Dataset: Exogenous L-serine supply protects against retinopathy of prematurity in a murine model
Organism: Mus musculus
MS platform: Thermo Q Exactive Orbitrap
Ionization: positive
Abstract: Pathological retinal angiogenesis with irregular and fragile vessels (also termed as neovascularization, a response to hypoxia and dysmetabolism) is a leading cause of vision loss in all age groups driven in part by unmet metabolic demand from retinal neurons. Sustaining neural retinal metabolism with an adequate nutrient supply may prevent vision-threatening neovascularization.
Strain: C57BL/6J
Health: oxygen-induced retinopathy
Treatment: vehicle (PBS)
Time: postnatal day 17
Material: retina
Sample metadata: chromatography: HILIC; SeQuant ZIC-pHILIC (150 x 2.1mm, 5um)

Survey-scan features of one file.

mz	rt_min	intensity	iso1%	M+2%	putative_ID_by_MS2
233.9140	0.18	7.2e5	4	87
114.0914	0.26	7.0e5	6	-
98.0715	1.01	7.3e5	3	-
101.0712	1.01	4.1e5	3	-
73.0766	1.01	2.7e5	-	-
98.0715	1.25	9.1e5	4	-
110.0714	1.25	3.5e5	-	-
112.0870	1.25	2.8e5	-	-
144.9818	2.23	3.9e6	-	-
146.9799	2.23	1.8e6	-	-
256.2625	2.31	3.8e5	-	-
122.0811	2.51	4.3e5	-	-
165.0209	2.58	5.8e5	-	-
189.0571	2.58	4.5e5	7	-
385.2726	2.62	4.3e5	31	-
577.5180	2.62	3.1e5	49	-
880.5097	2.64	2.7e6	52	16
836.5416	2.64	7.7e5	42	12
908.5409	2.64	6.1e5	59	-
599.5023	2.64	4.3e5	45	7
627.5335	2.64	3.7e5	37	9
884.5417	2.64	3.1e5	62	22
472.1122	2.72	1.1e6	15	58
98.0716	2.72	5.5e5	5	-
473.1019	2.72	4.7e5	-	-
654.3306	2.72	3.3e5	31	-
906.5980	2.72	3.3e5	50	24
878.5667	2.76	6.1e6	58	15	PC 44:12, C52H80NO8P [M+H]+
836.5200	2.76	1.1e6	55	17
338.3406	2.76	1.1e6	24	-
471.1041	2.76	9.1e5	-	-
409.1823	2.76	6.5e5	20	17
308.0427	2.76	4.2e5	12	46
830.5674	2.76	4.0e5	48	-
806.5670	2.78	1.7e7	48	13	PC 38:6, C46H80NO8P [M+H]+
834.5982	2.78	8.3e6	50	13	PC 40:6, C48H84NO8P [M+H]+
782.5675	2.78	6.0e6	50	15
758.5677	2.78	3.1e6	46	-
832.5829	2.78	1.8e6	52	-
854.5670	2.78	8.9e5	56	27
764.5207	2.78	8.2e5	46	-
730.5371	2.78	7.0e5	46	-
778.5366	2.78	6.9e5	48	-
312.3250	2.78	6.5e5	22	-
804.5518	2.78	5.4e5	45	-
704.5210	2.78	5.2e5	39	-
780.5525	2.78	5.1e5	58	-
756.5526	2.78	4.6e5	54	-
324.3251	2.78	3.8e5	26	-
754.5367	2.78	3.1e5	41	-
663.4524	2.78	2.9e5	41	-
732.5521	2.82	5.2e6	41	-
678.5054	2.82	4.3e5	44	8
420.3096	2.82	3.3e5	-	-
285.2204	2.84	1.8e6	20	2
452.3206	2.84	1.6e6	24	3
284.2939	2.84	9.6e5	19	-
161.0956	2.87	7.4e5	11	-
393.2847	2.90	5.2e6	22	2
376.2582	2.90	3.8e6	20	2
128.0527	2.90	2.7e5	-	-
221.1166	2.90	2.6e5	-	-
149.0229	2.92	7.5e6	8	-
177.0541	2.92	2.3e6	9	-
223.0958	2.92	8.5e5	12	-
387.1919	2.92	6.4e5	21	-
300.9913	2.92	5.0e5	14	15
302.9164	2.92	4.3e5	-	-
190.0493	2.92	3.4e5	-	-
706.5365	2.95	2.7e6	39	-	PC 30:0, C38H76NO8P [M+H]+
88.0219	2.95	3.5e5	-	-
228.1951	2.98	1.0e6	-	-	C13H26NO2+
158.1535	2.98	4.6e5	-	-
810.5985	3.01	3.6e6	49	13	PC 38:4, C46H84NO8P [M+H]+
748.5256	3.01	2.9e5	-	-
235.1796	3.01	2.7e5	-	-
238.0326	3.04	1.8e6	13	32
238.1626	3.04	7.1e5	-	-
163.0302	3.04	6.7e5	15	35
151.0305	3.04	3.3e5	-	-
129.0696	3.04	2.7e5	-	-
238.0984	3.07	2.6e8	14	34	Ketamine, C13H16ClNO [M+H]+
125.0150	3.07	1.8e7	7	29	C7H6Cl+
207.0564	3.07	1.2e7	11	30	C12H12ClO+
179.0616	3.07	5.5e6	10	25	C11H12Cl+
220.0880	3.07	4.8e6	10	27
166.0413	3.07	1.3e6	7	32
152.0257	3.07	6.3e5	16	31
189.0459	3.07	6.2e5	-	-
165.0097	3.07	5.7e5	-	-
165.0460	3.07	4.6e5	-	-
89.0389	3.07	4.0e5	-	-
128.0618	3.07	3.9e5	-	-
708.5429	3.07	2.7e5	-	-
174.1306	3.09	3.0e6	10	5
762.5922	3.09	1.4e6	17	-	PC 34:0, C42H84NO8P [M+H]+
254.0932	3.09	1.2e6	11	31
116.0528	3.09	1.1e6	-	-
217.1064	3.09	7.5e5	12	-
341.0401	3.09	5.8e5	9	41
190.1253	3.09	4.5e5	-	-
173.0803	3.09	3.0e5	-	-
224.0830	3.12	6.7e6	12	31	C12H15ClNO+
172.1149	3.12	6.4e6	9	4	C9H18NS+
428.3721	3.12	1.1e6	35	4
238.0298	3.12	6.2e5	-	-
277.0784	3.12	3.7e5	-	-
216.1952	3.12	2.9e5	-	-
400.3409	3.15	8.4e6	22	-	C23H46NO4+
448.3408	3.15	3.4e6	28	5	C27H46NO4+
426.3564	3.15	2.7e6	24	4
331.2038	3.15	2.5e6	15	3
446.3252	3.15	5.1e5	32	-
570.2814	3.15	3.8e5	30	-
335.2109	3.15	2.9e5	-	-
450.3566	3.15	2.8e5	41	-
424.3408	3.18	1.3e6	24	-
139.1352	3.18	7.1e5	-	-
398.3253	3.20	2.4e6	26	-
272.1306	3.20	1.8e6	13	-	C13H22NO3S+
96.0810	3.20	4.1e5	-	-
422.3252	3.20	3.6e5	26	-
276.1378	3.20	2.9e5	-	-
372.3094	3.23	2.0e7	22	2
524.3699	3.23	3.9e6	27	4	LPC 18:0, C26H54NO7P [M+H]+
568.3385	3.23	2.4e6	32	6	LPC 22:6, C30H50NO7P [M+H]+
522.3543	3.23	1.8e6	30	-
526.2917	3.23	1.6e6	25	5	LPE 22:6, C27H44NO7P [M+H]+
317.1883	3.23	7.5e5	14	-
396.3097	3.23	6.5e5	30	-
703.5733	3.23	6.5e5	41	10
394.2941	3.23	6.2e5	24	-
502.2916	3.23	4.0e5	34	-
329.1518	3.23	3.2e5	-	-
408.1677	3.23	3.0e5	-	-
438.2967	3.23	3.0e5	27	-
370.2940	3.26	5.1e6	21	-
184.0728	3.26	1.3e6	-	-
544.3385	3.26	9.7e5	29	-	C28H51NO7P+
520.3386	3.26	8.6e5	27	-
482.3230	3.26	7.8e5	23	-
251.1845	3.26	4.0e5	-	-
442.3515	3.26	3.7e5	28	-
258.1150	3.26	3.1e5	-	-
496.3384	3.29	1.8e7	24	4	LPC 16:0, C24H50NO7P [M+H]+
454.2916	3.29	7.1e5	24	-
494.3230	3.29	4.3e5	33	-
416.3358	3.32	9.9e5	27	-
368.2785	3.32	9.7e5	22	-
73.0653	3.32	2.6e5	-	-
344.2784	3.34	1.3e7	19	2	C19H38NO4+
468.3074	3.34	1.1e6	28	-	LPC 14:0, C22H46NO7P [M+H]+
414.3202	3.34	5.5e5	23	-
221.0499	3.34	3.3e5	12	-
221.1100	3.37	4.8e7	13	4	Xylazine, C12H16N2S [M+H]+
215.9779	3.37	8.9e5	-	-
342.2628	3.37	8.3e5	19	-
284.3302	3.37	4.2e5	-	-
238.0986	3.39	2.2e7	12	32
226.1794	3.39	2.7e6	12	-
316.2472	3.39	1.5e6	-	-
244.1899	3.39	1.4e6	-	-
388.3045	3.39	1.4e6	22	-
125.0151	3.39	1.3e6	-	-
139.1352	3.39	8.4e5	-	-
207.0566	3.39	8.0e5	-	-
360.2732	3.39	6.3e5	22	-
165.0210	3.39	6.1e5	-	-
386.2889	3.39	5.0e5	-	-
314.2314	3.39	4.9e5	21	-
96.0811	3.39	4.5e5	-	-
172.1149	3.39	4.3e5	-	-
127.0121	3.39	3.4e5	-	-
341.0402	3.39	3.2e5	-	-
193.1429	3.39	3.2e5	-	-
277.0786	3.39	3.1e5	-	-
408.1676	3.39	3.0e5	-	-
179.0617	3.39	2.9e5	-	-
209.0535	3.39	2.9e5	-	-
384.2733	3.39	2.9e5	-	-
189.0571	3.41	4.8e5	-	-
144.9818	3.44	6.6e6	4	47
233.9141	3.44	1.3e6	4	87
288.2160	3.46	3.7e5	17	-
98.0715	3.49	5.6e5	-	-
760.5829	3.51	1.4e7	45	-	PC 34:1, C42H82NO8P [M+H]+
734.5677	3.51	7.0e6	42	10
786.5988	3.51	1.8e6	45	-	PC 36:2, C44H84NO8P [M+H]+
731.6047	3.51	4.0e5	45	11
792.5517	3.58	9.2e5	51	-	PE 40:6, C45H78NO8P [M+H]+
396.9007	3.58	4.1e5	15	57
167.9931	3.60	9.7e6	7	8	2-Mercaptobenzothiazole, C7H5NS2 [M+H]+
270.9410	3.60	8.9e5	10	38
136.0212	3.69	5.2e6	8	4	C7H6NS+
284.2363	3.74	6.6e5	20	-
114.0914	3.78	1.2e6	6	-
788.6140	3.80	6.4e6	47	12	PC 36:1, C44H86NO8P [M+H]+
763.6029	3.80	5.4e5	26	6
768.5520	3.80	4.0e5	49	-
298.0959	3.89	1.4e6	-	-
